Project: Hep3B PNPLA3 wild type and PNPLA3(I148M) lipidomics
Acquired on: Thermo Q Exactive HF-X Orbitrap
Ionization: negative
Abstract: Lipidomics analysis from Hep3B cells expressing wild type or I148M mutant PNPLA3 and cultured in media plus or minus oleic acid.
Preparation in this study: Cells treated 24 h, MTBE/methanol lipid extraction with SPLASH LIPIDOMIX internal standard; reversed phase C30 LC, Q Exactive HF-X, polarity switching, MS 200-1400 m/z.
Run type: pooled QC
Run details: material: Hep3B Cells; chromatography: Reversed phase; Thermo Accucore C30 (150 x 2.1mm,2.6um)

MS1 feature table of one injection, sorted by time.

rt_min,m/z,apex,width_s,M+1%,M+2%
15.81,749.603,4.3e4,9,-,-
15.81,541.483,4.3e4,22,-,-
15.82,840.574,2.4e5,8,53,27
15.82,481.332,1.5e5,23,44,-
15.82,983.840,8.5e4,7,77,-
15.82,908.561,8.1e4,8,-,-
15.82,943.652,6.2e4,11,-,-
15.82,214.424,5.3e4,19,-,-
15.82,271.228,4.7e4,5,-,-
15.84,866.589,3.3e5,8,46,-
15.84,701.584,1.6e5,36,50,-
15.84,934.578,9.6e4,7,-,-
15.84,779.567,7.8e4,11,-,-
15.84,242.176,5.7e4,13,-,-
15.84,914.591,4.9e4,5,-,-
15.84,928.560,4.8e4,5,-,-
15.84,472.082,3.9e4,34,-,-
15.85,1399.865,2.0e5,5,78,41
15.85,743.595,1.4e5,19,-,-
15.85,367.264,7.6e4,9,-,-
15.85,1189.765,7.5e4,15,-,-
15.85,748.619,5.6e4,13,-,-
15.85,681.614,5.5e4,10,-,-
15.85,297.162,4.9e4,24,-,-
15.85,302.829,4.9e4,29,-,-
15.85,842.632,4.7e4,14,-,-
15.85,383.353,4.0e4,9,-,-
15.87,654.560,3.0e5,5,47,26
15.87,681.579,3.0e5,6,43,-
15.87,746.571,2.2e5,7,48,-
15.87,1409.887,1.8e5,7,82,53
15.87,691.567,1.6e5,9,66,-
15.87,473.282,1.4e5,24,-,-
15.87,738.586,1.3e5,7,58,-
15.87,670.599,9.6e4,5,-,-
15.87,1353.860,6.4e4,5,92,-
15.87,1130.750,6.4e4,5,-,-
15.87,727.599,5.7e4,29,-,-
15.87,1129.746,5.5e4,5,-,-
15.87,215.128,5.2e4,8,-,-
15.87,230.986,4.0e4,41,-,-
15.87,1467.851,4.0e4,5,-,-
15.88,782.652,2.8e5,6,55,-
15.88,818.629,2.3e5,10,45,29
15.88,778.562,1.1e5,15,-,-
15.88,1234.763,1.1e5,7,96,-
15.88,964.631,1.0e5,4,-,-
15.88,657.474,9.3e4,81,-,-
15.88,859.634,8.7e4,13,-,-
15.88,816.575,7.0e4,6,-,-
15.88,294.179,6.4e4,24,-,-
15.88,329.233,5.5e4,16,-,-
15.88,485.419,4.6e4,37,-,-
15.88,716.618,4.3e4,16,-,-
15.90,870.622,3.0e5,14,-,-
15.90,723.497,4.3e4,31,-,-
15.91,1198.804,1.3e5,6,57,-
15.91,678.604,7.8e4,4,-,-
15.91,841.626,5.0e4,22,-,-
15.91,856.662,4.0e4,14,-,-
15.93,1222.804,1.9e5,6,71,-
15.93,462.322,5.1e4,21,-,-
15.93,771.577,4.2e4,44,-,-
15.94,826.632,7.2e4,30,-,-
15.94,742.540,5.2e4,30,-,-
15.94,831.606,4.6e4,21,-,-
15.96,868.644,1.6e5,22,-,-
15.96,916.602,1.4e5,6,46,-
15.96,593.588,4.1e4,47,-,-
15.97,871.625,1.6e5,16,-,-
15.97,863.647,5.6e4,20,-,-
15.97,1644.334,4.3e4,12,127,-
15.97,872.565,4.2e4,12,-,-
15.97,861.596,3.9e4,34,-,-
15.99,780.592,5.7e4,5,-,-
15.99,777.548,5.3e4,31,-,-
16.00,883.691,2.9e5,21,72,24
16.00,874.630,1.5e5,7,56,-
16.00,831.566,5.2e4,8,-,-
16.02,967.635,2.6e5,19,63,20
16.02,821.631,9.3e4,13,38,-
16.02,869.646,8.7e4,16,-,-
16.02,954.642,7.8e4,20,-,-
16.02,807.596,4.0e4,17,-,-
16.02,1165.580,3.8e4,8,-,-
16.03,862.645,1.9e5,27,-,-
16.03,961.619,1.0e5,18,67,-
16.03,895.663,9.8e4,13,-,-
16.03,918.622,9.7e4,13,-,-
16.03,1103.610,6.9e4,18,52,-
16.05,710.627,2.2e5,4,50,-
16.05,858.628,1.5e5,19,-,-
16.05,1035.622,1.3e5,19,-,-
16.05,640.588,1.0e5,6,56,-
16.05,708.577,8.6e4,11,33,-
16.05,629.443,6.6e4,31,-,-
16.05,742.574,5.1e4,12,-,-
16.05,1097.592,4.6e4,13,-,-
16.05,1171.596,3.9e4,6,-,-
16.06,778.617,2.7e5,5,59,18
16.06,650.517,4.8e4,69,-,-
16.06,983.613,4.2e4,20,-,-
16.06,530.310,3.9e4,28,-,-
16.08,239.092,6.9e4,12,-,-
16.08,929.629,6.5e4,28,-,-
16.08,919.627,4.9e4,19,-,-
16.08,819.633,3.9e4,6,-,-
16.09,818.591,7.0e4,12,-,-
16.09,1036.626,6.6e4,15,-,-
16.09,1029.605,6.3e4,18,52,-
16.09,831.731,6.2e4,8,-,-
16.09,945.640,4.8e4,17,-,-
16.11,894.660,1.5e5,19,-,-
16.12,1451.860,3.0e5,5,77,38
16.12,668.576,2.2e5,5,46,33
16.12,936.671,1.4e5,20,-,-
16.12,1538.353,1.2e5,5,113,81
16.12,1469.364,9.5e4,5,88,-
16.12,928.626,8.5e4,30,-,-
16.12,1537.351,6.6e4,6,-,-
16.12,1519.846,4.6e4,5,-,-
16.12,223.028,4.0e4,10,-,-
16.12,1055.732,4.0e4,12,75,-
16.14,695.595,2.3e5,5,41,-
16.14,632.599,2.0e5,5,37,-
16.14,792.584,1.4e5,7,46,-
16.14,1004.724,1.2e5,8,55,-
16.14,1337.866,1.1e5,9,75,46
16.14,407.169,9.1e4,57,-,-
16.14,1373.842,4.1e4,5,-,-
16.14,243.160,3.9e4,25,-,-
16.15,708.615,2.1e5,5,41,-
16.17,776.602,2.9e5,6,42,-
16.17,890.588,2.5e5,6,62,23
16.17,662.610,9.9e4,6,43,-
16.17,1150.782,8.9e4,4,46,-
16.17,808.667,8.1e4,4,45,-
16.17,958.575,8.0e4,6,65,-
16.17,1190.770,4.8e4,20,-,-
16.17,654.579,4.1e4,7,-,-
16.18,922.660,2.7e5,5,63,20
16.18,835.627,2.0e5,18,30,-
16.18,1264.774,9.6e4,6,79,33
16.18,219.878,8.9e4,29,-,-
16.18,937.675,8.7e4,20,-,-
16.18,312.172,5.1e4,29,-,-
16.18,1026.562,4.7e4,4,-,-
16.18,769.623,4.2e4,4,-,-
16.18,1044.856,4.1e4,30,-,-
16.18,401.082,3.9e4,21,-,-
16.20,1274.796,7.7e4,5,71,31
16.20,742.632,6.6e4,51,-,-
16.20,660.594,5.7e4,4,-,-
16.21,752.602,9.0e4,5,-,-
16.21,803.564,4.6e4,19,-,-
16.23,710.651,6.1e4,13,-,-
16.23,694.595,4.1e4,10,-,-
16.24,764.603,2.0e5,7,50,-
16.24,760.609,1.7e5,5,56,-
16.24,692.619,1.5e5,6,42,-
16.24,696.616,9.6e4,7,60,-
16.24,684.614,5.0e4,15,55,-
16.24,659.455,3.9e4,17,-,-
16.26,778.639,8.8e4,13,-,-
16.26,658.477,4.0e4,34,-,-
16.27,1307.856,4.4e4,5,67,-
16.30,895.624,5.8e4,12,-,-
16.30,1130.628,4.4e4,16,-,-
16.30,789.549,4.1e4,28,-,-
16.32,704.620,3.2e5,5,41,11
16.32,927.673,1.9e5,15,36,-
16.32,747.617,1.6e5,16,-,-
16.32,868.688,1.6e5,6,70,-
16.32,773.613,1.1e5,4,-,-
16.32,642.560,7.5e4,8,66,43
16.32,830.674,6.1e4,5,-,-
16.32,1123.607,4.7e4,24,-,-
16.32,606.584,4.5e4,9,-,-
16.33,798.658,1.4e5,12,46,26
16.33,1061.637,1.1e5,15,-,-
16.33,1055.620,5.3e4,14,70,-
16.33,874.665,4.5e4,14,-,-
16.35,894.618,8.7e4,11,-,-
16.35,214.403,7.9e4,35,-,-
16.35,710.628,7.8e4,5,54,-
16.35,778.617,6.6e4,4,-,-
16.36,748.617,4.9e4,16,-,-
16.36,1197.611,4.6e4,16,48,-
16.36,242.994,4.4e4,51,-,-
16.38,1034.736,2.5e5,7,66,28
16.38,715.613,5.2e4,17,-,-
16.38,1102.723,4.2e4,8,-,-
16.39,1051.827,9.8e4,7,88,-
16.39,995.661,7.2e4,11,32,-
16.39,734.593,6.4e4,6,-,-
16.39,713.537,4.6e4,40,-,-
16.39,988.730,4.5e4,6,-,-
16.41,850.633,1.6e5,7,45,-
16.41,983.840,1.4e5,8,59,30
16.41,666.604,6.5e4,7,42,-
16.44,812.618,1.5e5,9,-,-
16.44,1221.819,7.0e4,9,73,-
16.44,1238.751,4.2e4,5,-,-
16.44,686.509,3.9e4,29,-,-
16.45,1134.786,2.3e5,5,69,26
16.45,830.605,1.9e5,5,57,-
16.45,1316.768,1.9e5,5,71,32
16.45,1170.765,1.1e5,6,61,69
16.45,1384.755,7.5e4,6,75,-
16.45,1197.783,4.5e4,5,78,-
16.47,555.498,1.3e5,12,37,-
16.47,737.577,1.0e5,8,55,-
16.47,481.332,1.0e5,12,41,-
16.47,1264.753,6.0e4,5,58,-
16.47,248.945,5.2e4,18,-,-
16.47,693.569,5.1e4,5,-,-
16.47,248.888,4.3e4,19,-,-
16.48,579.572,4.7e4,49,58,-
16.50,760.608,2.4e5,5,51,-
16.50,500.438,4.4e4,24,-,-
16.50,248.886,4.0e4,6,-,-
16.51,910.659,2.0e5,8,60,-
16.53,632.598,1.1e5,5,-,-
16.53,796.668,8.0e4,5,-,-
16.55,874.701,2.2e5,6,49,-
16.55,668.576,1.1e5,6,62,57
16.55,695.596,1.0e5,5,-,-
16.55,898.699,9.9e4,5,63,-
16.55,939.680,5.6e4,17,-,-
16.55,248.948,4.1e4,11,-,-
16.56,368.961,8.6e4,50,-,-
16.56,1291.861,8.2e4,5,51,-
16.56,711.560,4.5e4,5,-,-
16.57,834.678,1.9e5,19,-,-
16.57,839.618,4.0e4,7,72,-
16.59,708.614,6.6e4,6,-,-
16.59,776.602,5.6e4,5,-,-
16.59,1165.766,4.4e4,8,76,-
16.61,824.618,2.3e5,6,60,18
16.61,730.576,1.4e5,6,51,-
16.62,1612.373,8.2e4,4,109,-
16.62,1611.369,4.6e4,5,-,-
16.62,1545.381,4.1e4,5,-,-
16.65,786.602,1.5e5,11,52,-
16.65,202.939,7.9e4,48,-,-
16.67,624.593,2.1e5,5,44,-
16.67,728.642,1.5e5,6,49,-
16.67,485.000,1.4e5,367,26,-
16.67,796.629,1.3e5,6,-,-
16.67,831.595,7.4e4,34,-,-
16.67,1397.886,6.6e4,8,69,-
16.67,372.901,4.4e4,16,-,-
16.68,325.184,1.8e5,346,-,-
16.68,666.603,1.6e5,5,57,-
16.68,848.616,1.6e5,6,65,-
16.68,214.405,1.3e5,6,-,-
16.68,809.608,5.8e4,6,-,-
16.68,400.909,4.3e4,21,-,-
16.68,283.191,4.0e4,12,-,-
16.70,1340.241,1.4e5,4,94,-
16.70,1330.211,1.4e5,5,59,62
16.70,692.957,1.2e5,7,-,-
16.70,687.340,1.2e5,5,-,-
16.70,778.657,1.2e5,5,77,-
16.70,697.961,1.1e5,5,-,-
16.70,972.737,1.0e5,5,-,-
16.70,654.604,8.8e4,5,-,-
16.70,718.616,7.8e4,5,-,-
16.70,859.630,6.0e4,9,-,-
16.70,302.831,5.4e4,6,-,-
16.70,797.648,5.1e4,10,-,-
16.70,829.593,4.5e4,6,-,-
16.70,241.108,3.9e4,13,-,-
16.71,830.592,1.4e5,41,-,-
16.71,722.591,9.9e4,5,-,-
16.71,1086.729,8.7e4,7,-,-
16.71,539.505,7.8e4,31,-,-
16.71,754.533,7.0e4,5,-,-
16.71,582.881,5.6e4,14,-,-
16.71,1049.638,5.4e4,17,-,-
16.71,265.148,4.6e4,20,-,-
16.73,785.652,1.7e5,16,-,-
16.73,895.663,6.1e4,10,-,-
16.73,875.689,5.8e4,10,-,-
16.74,914.666,1.8e5,18,31,-
16.74,981.650,1.2e5,17,62,-
16.74,212.964,4.2e4,115,-,-
16.76,836.617,3.1e5,6,48,22
16.76,858.625,1.3e5,23,-,-
16.76,1001.842,5.6e4,6,97,73
16.76,1008.899,3.9e4,14,-,-
16.76,764.609,3.9e4,4,-,-
16.77,826.677,1.5e5,5,55,-
16.77,940.670,1.4e5,5,55,-
16.77,991.902,1.1e5,7,77,26
16.77,1059.890,9.2e4,6,67,-
16.77,719.586,7.8e4,18,-,-
16.77,1125.848,5.8e4,5,105,-
16.77,737.580,5.6e4,5,-,-
16.77,862.656,5.1e4,4,-,-
16.77,874.596,5.1e4,5,-,-
16.77,440.419,3.9e4,18,-,-
16.79,723.593,4.6e4,7,-,-
16.80,778.638,6.3e4,17,-,-
16.82,758.607,1.3e5,8,54,-
16.82,1182.809,1.0e5,6,65,-
16.82,649.514,9.5e4,60,-,-
16.82,786.660,5.2e4,20,-,-
16.82,732.591,4.5e4,6,-,-
16.83,913.663,3.3e5,19,-,-
16.83,950.691,1.3e5,6,56,-
16.83,300.096,1.3e5,109,-,-
16.83,640.580,6.1e4,5,49,-
16.85,311.169,2.3e5,350,-,-
16.85,900.651,6.2e4,7,-,-
16.87,780.582,3.2e5,6,42,-
16.87,214.401,6.9e4,16,-,-
16.87,678.603,6.4e4,6,-,-
16.88,850.633,5.4e4,13,-,-
16.88,752.641,4.8e4,5,-,-
16.88,708.608,4.6e4,7,-,-
16.90,786.625,3.1e5,7,59,15
16.90,809.639,9.7e4,7,51,-
16.90,741.652,9.3e4,7,33,-
16.93,1083.763,1.9e5,10,-,-
16.93,314.112,5.1e4,44,-,-
16.94,1057.747,1.1e5,11,69,31
16.94,824.618,6.8e4,6,-,-
16.94,567.536,4.8e4,57,-,-
16.96,894.620,1.6e5,7,49,30
16.96,1194.809,1.4e5,8,72,42
16.96,962.607,5.7e4,7,63,-
16.96,728.641,4.8e4,9,-,-
16.96,796.629,4.1e4,8,-,-
16.97,748.608,3.0e5,7,45,15
16.97,680.620,2.4e5,6,49,14
16.97,762.600,1.9e5,15,-,-
16.97,1084.767,1.4e5,11,39,-
16.97,764.607,5.3e4,9,-,-
16.97,861.594,4.5e4,20,-,-
16.99,706.636,2.0e5,6,43,-
16.99,774.623,1.6e5,7,65,-
16.99,697.611,4.0e4,7,-,-
16.99,248.945,3.9e4,11,-,-
17.00,520.910,1.4e5,29,-,-
17.00,385.938,4.2e4,52,-,-
17.02,275.076,5.2e4,43,-,-
17.04,872.694,1.1e5,21,-,-
17.04,1686.394,7.4e4,4,117,86
17.05,942.620,5.6e4,5,-,-
17.05,812.584,4.6e4,45,-,-
17.07,847.660,2.8e5,4,58,37
17.07,873.677,2.4e5,5,56,20
17.07,992.662,1.8e5,5,66,28
17.07,970.666,8.7e4,5,69,-
17.07,224.880,6.8e4,48,-,-
17.07,1060.649,6.1e4,5,-,-
17.07,1097.860,5.4e4,31,-,-
17.07,727.599,4.5e4,26,-,-
17.08,774.602,7.0e4,5,-,-
17.08,536.884,4.5e4,20,-,-
17.08,921.680,4.0e4,19,-,-
17.10,766.617,1.9e5,5,55,-
17.10,1411.904,1.8e5,5,92,33
17.10,698.631,1.4e5,5,37,-
17.10,953.694,1.2e5,15,57,27
17.10,771.639,1.0e5,5,38,-
17.10,1021.681,4.3e4,17,-,-
17.10,650.516,4.2e4,39,-,-
17.10,229.905,4.0e4,11,-,-
17.11,778.611,8.8e4,6,59,-
17.11,825.687,7.5e4,9,-,-
17.11,588.897,6.0e4,17,-,-
17.11,936.593,4.2e4,6,70,-
17.11,656.885,4.2e4,16,-,-
17.11,844.645,4.1e4,26,-,-
17.11,840.621,3.9e4,30,-,-
17.13,847.690,1.3e5,9,22,-
17.13,983.731,6.8e4,13,72,-
17.13,214.401,6.7e4,6,-,-
17.14,868.605,1.3e5,7,55,-
17.14,736.583,8.8e4,8,-,-
17.14,920.675,6.3e4,23,-,-
17.14,838.633,4.0e4,4,-,-
17.16,1224.819,8.1e4,6,75,-
17.17,770.608,4.1e4,8,-,-
17.19,1009.748,1.7e5,10,77,34
17.19,720.589,5.0e4,26,-,-
17.20,763.604,9.8e4,8,31,-
17.22,696.607,9.1e4,6,54,46
17.22,723.626,7.7e4,6,37,-
17.23,668.620,2.7e5,6,53,10
17.23,736.612,2.2e5,6,54,12
17.23,872.638,2.2e5,18,53,-
17.23,690.640,5.1e4,4,-,-
17.26,956.658,4.1e4,23,-,-
17.28,888.670,3.0e5,23,58,34
17.28,918.618,1.7e5,6,64,-
17.28,986.607,5.3e4,5,-,-
17.30,1035.763,6.8e4,9,49,-
